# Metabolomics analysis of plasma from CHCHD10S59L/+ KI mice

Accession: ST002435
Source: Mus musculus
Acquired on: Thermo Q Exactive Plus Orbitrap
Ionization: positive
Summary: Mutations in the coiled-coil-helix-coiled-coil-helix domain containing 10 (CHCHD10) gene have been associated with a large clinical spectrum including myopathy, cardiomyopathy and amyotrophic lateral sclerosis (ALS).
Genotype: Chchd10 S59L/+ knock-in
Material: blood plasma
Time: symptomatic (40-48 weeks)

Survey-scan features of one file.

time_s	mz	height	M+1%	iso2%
636	86.061	5.4e5	-	-
637	114.092	5.2e5	-	-
637	190.119	1.1e6	8	-
638	242.000	5.2e5	-	-
638	192.062	1.4e6	-	-
638	61.041	5.6e5	-	-
638	129.066	4.0e5	10	-
638	86.061	5.5e5	6	-
638	548.300	9.3e5	28	-
638	512.336	5.4e5	30	5
639	265.016	6.8e5	-	-
640	60.045	4.1e5	-	-
640	128.020	1.9e6	-	-
641	102.056	9.8e5	6	-
641	112.076	5.6e5	-	-
642	201.124	7.2e5	-	-
642	114.092	5.2e5	-	-
642	590.311	1.2e6	31	-
643	179.005	2.7e6	-	-
643	342.141	4.7e5	-	-
643	112.076	5.9e5	-	-
643	114.067	4.5e5	-	-
644	166.087	2.4e6	-	-
644	566.311	6.7e5	32	-
644	130.050	6.6e5	-	-
645	74.097	8.0e5	-	-
645	290.135	4.8e5	-	-
645	70.066	1.9e6	5	-
645	239.099	1.0e6	14	20
646	590.287	2.3e6	26	-
646	244.079	9.3e5	16	16
646	114.056	8.6e5	7	-
646	140.069	7.3e5	-	-
646	61.041	5.8e5	-	-
646	156.043	5.1e5	-	-
646	177.101	4.3e5	-	-
646	570.234	4.3e5	-	-
646	141.066	4.1e5	-	-
646	373.169	1.9e6	21	15
646	115.087	9.5e5	8	-
646	86.061	7.5e5	-	-
646	576.333	6.3e5	33	-
646	534.320	5.2e5	33	-
647	143.082	2.6e6	7	-
647	144.102	1.0e6	-	-
647	130.050	4.5e5	-	-
647	187.145	7.8e5	10	-
649	230.151	6.3e5	11	-
650	144.102	1.2e6	-	-
650	74.097	9.0e5	-	-
650	61.041	5.6e5	-	-
651	86.061	8.0e5	-	-
651	278.081	4.5e5	10	-
652	128.020	9.5e5	-	-
653	178.087	7.9e5	11	-
653	61.041	5.2e5	-	-
654	112.076	5.8e5	-	-
655	185.129	4.1e5	-	-
656	88.076	1.7e6	-	-
656	132.077	1.4e6	-	-
656	204.124	6.1e5	8	-
656	614.348	5.8e5	61	-
657	229.119	5.2e5	11	-
658	145.097	5.4e5	-	-
658	496.341	4.5e5	31	-
658	61.041	5.6e5	-	-
658	568.327	5.0e5	30	-
659	550.316	8.8e5	28	-
659	671.203	1.1e6	45	26
659	280.079	8.2e5	16	17
659	188.036	5.5e5	-	-
659	614.311	4.4e5	-	-
659	74.061	7.8e5	-	-
659	260.125	5.2e5	-	-
660	249.109	2.1e6	10	-
660	291.119	7.4e5	-	-
660	61.041	6.6e5	-	-
660	471.114	6.5e5	30	-
660	800.131	5.9e5	52	20
660	191.091	5.6e5	-	-
660	594.342	5.6e5	-	-
660	482.253	4.3e5	-	-
660	220.082	4.0e5	-	-
660	114.092	5.6e5	-	-
660	159.077	2.7e6	7	-
660	83.061	1.5e6	-	-
660	130.050	5.5e5	-	-
660	84.045	5.4e5	-	-
660	584.069	5.3e5	-	-
660	342.141	4.0e5	-	-
660	74.024	2.4e6	-	-
660	145.098	2.2e6	9	-
660	75.027	1.5e6	-	-
660	566.311	1.3e6	29	-
660	114.055	6.9e5	-	-
660	99.092	6.0e5	-	-
661	218.080	2.3e6	-	-
661	201.124	7.5e5	-	-
661	190.085	5.1e5	-	-
661	778.162	5.0e5	-	-
661	167.053	4.6e5	-	-
661	560.090	4.3e5	34	-
661	262.140	4.7e5	-	-
661	200.075	4.1e5	-	-
661	83.061	1.7e6	-	-
662	88.076	1.3e6	-	-
662	564.295	1.0e6	25	-
662	333.141	5.7e5	-	-
662	215.067	4.5e5	-	-
663	217.168	4.5e5	-	-
663	113.964	4.3e5	-	-
663	128.020	4.5e5	17	-
663	348.022	4.4e5	-	-
663	74.097	6.7e5	-	-
664	132.066	4.5e5	-	-
664	106.087	1.6e6	6	-
664	294.130	5.8e5	12	-
664	498.357	4.5e5	27	-
664	348.013	7.7e5	-	-
664	708.041	7.1e5	-	-
665	173.093	1.3e6	-	-
665	336.193	6.0e5	20	-
665	598.337	5.1e5	34	-
665	300.025	4.5e5	18	-
665	160.061	4.4e5	-	-
665	691.014	1.7e6	58	-
665	182.986	8.3e5	-	-
665	61.041	6.1e5	-	-
666	151.116	4.3e5	-	-
666	132.077	2.1e6	-	-
666	83.061	1.9e6	-	-
667	61.041	6.2e5	-	-
669	568.326	8.6e5	-	-
670	592.327	8.9e5	-	-
670	384.216	1.1e6	23	-
671	591.314	4.6e5	-	-
671	652.384	4.5e5	27	-
672	590.311	1.4e6	-	-
673	104.108	1.9e6	5	-
673	114.067	1.6e6	4	-
673	147.077	1.6e6	-	-
673	204.124	1.5e6	-	-
673	144.102	1.5e6	7	-
673	130.050	1.1e6	-	-
673	223.989	6.0e5	-	-
673	138.055	5.9e5	-	-
673	61.041	5.5e5	-	-
673	170.118	4.7e5	-	-
673	160.134	4.4e5	-	-
673	90.056	4.1e5	-	-
674	114.092	5.7e5	-	-
674	367.993	5.4e5	-	-
676	244.130	4.9e5	-	-
676	88.076	1.7e6	-	-
677	74.097	8.9e5	-	-
677	283.141	3.9e5	15	11
678	61.041	5.9e5	-	-
678	454.222	5.8e5	-	-
678	338.157	6.8e5	-	-
679	568.326	2.0e6	-	-
679	468.237	6.1e5	22	-
679	132.077	2.7e6	3	-
679	204.124	8.4e5	-	-
680	569.330	5.7e5	-	-
681	61.041	5.4e5	-	-
681	440.242	1.4e6	25	-
682	198.088	1.3e6	11	-
682	480.237	1.2e6	23	4
682	604.409	2.1e6	38	9
683	61.041	5.8e5	-	-
683	60.045	5.0e5	-	-
684	217.155	1.1e6	-	-
685	132.077	2.1e6	-	-
685	204.124	6.5e5	-	-
685	61.041	5.6e5	-	-
686	590.311	9.0e5	32	-
686	509.337	4.5e5	32	-
686	532.305	4.2e5	33	-
686	114.092	5.5e5	-	-
686	275.661	4.6e5	31	-
686	70.066	4.4e5	-	-
686	266.656	4.4e5	33	-
687	450.227	1.9e6	22	4
687	496.341	4.5e5	-	-
687	102.055	6.3e5	-	-
687	112.076	6.0e5	-	-
687	61.041	5.9e5	-	-
688	132.066	1.5e6	7	-
688	230.122	7.6e5	9	-
688	74.061	5.4e5	-	-
688	144.983	7.2e5	-	-
688	456.237	6.4e5	23	-
688	70.066	4.8e5	-	-
689	247.093	6.6e5	14	-
689	143.082	2.8e6	7	-
689	480.237	5.3e5	19	-
689	243.109	8.7e5	11	-
690	132.066	1.4e6	-	-
690	131.090	5.6e5	-	-
690	102.055	6.1e5	-	-
